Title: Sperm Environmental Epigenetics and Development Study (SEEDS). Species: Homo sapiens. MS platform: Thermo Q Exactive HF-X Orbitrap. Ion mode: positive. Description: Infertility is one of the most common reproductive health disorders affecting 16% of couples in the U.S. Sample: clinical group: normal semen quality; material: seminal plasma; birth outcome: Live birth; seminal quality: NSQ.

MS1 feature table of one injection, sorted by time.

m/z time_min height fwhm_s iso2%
274.9407 0.51 1.5e6 5 -
149.6100 0.51 1.4e6 6 -
179.0227 0.51 1.4e6 6 -
114.0551 0.51 1.2e6 31 -
86.0601 0.51 1.1e6 31 -
116.0707 0.52 2.5e7 4 -
131.0897 0.52 1.9e7 4 -
129.1023 0.52 1.5e7 6 -
262.1396 0.52 9.5e6 3 -
163.1077 0.52 8.8e6 3 -
85.0841 0.52 7.4e6 5 -
148.1099 0.52 6.3e6 4 -
115.0867 0.52 4.4e6 3 -
308.2178 0.52 2.4e6 6 -
332.2654 0.52 2.2e6 5 -
343.2563 0.52 1.8e6 7 -
112.0758 0.52 1.8e6 7 -
321.2494 0.52 1.2e6 6 -
218.1863 0.52 1.1e6 6 -
272.9440 0.54 8.2e6 4 -
168.1472 0.54 3.6e6 4 -
225.2050 0.56 2.0e7 5 -
177.0611 0.56 1.1e7 4 -
155.0792 0.56 9.4e6 5 -
83.0216 0.56 2.4e6 5 -
111.0898 0.56 1.9e6 5 -
122.9246 0.57 2.0e7 4 -
185.0688 0.57 1.4e7 4 -
283.1375 0.57 4.1e6 5 -
268.0279 0.57 3.8e6 4 -
176.9370 0.57 2.5e6 7 -
355.0599 0.57 1.9e6 4 -
216.0146 0.59 1.6e7 3 -
305.1194 0.59 5.6e6 4 -
257.0619 0.59 4.8e6 4 -
265.0905 0.59 1.8e6 4 -
284.1350 0.61 1.5e7 7 -
76.0393 0.61 1.3e7 19 -
84.0424 0.61 6.4e6 6 -
241.1016 0.63 2.4e7 3 -
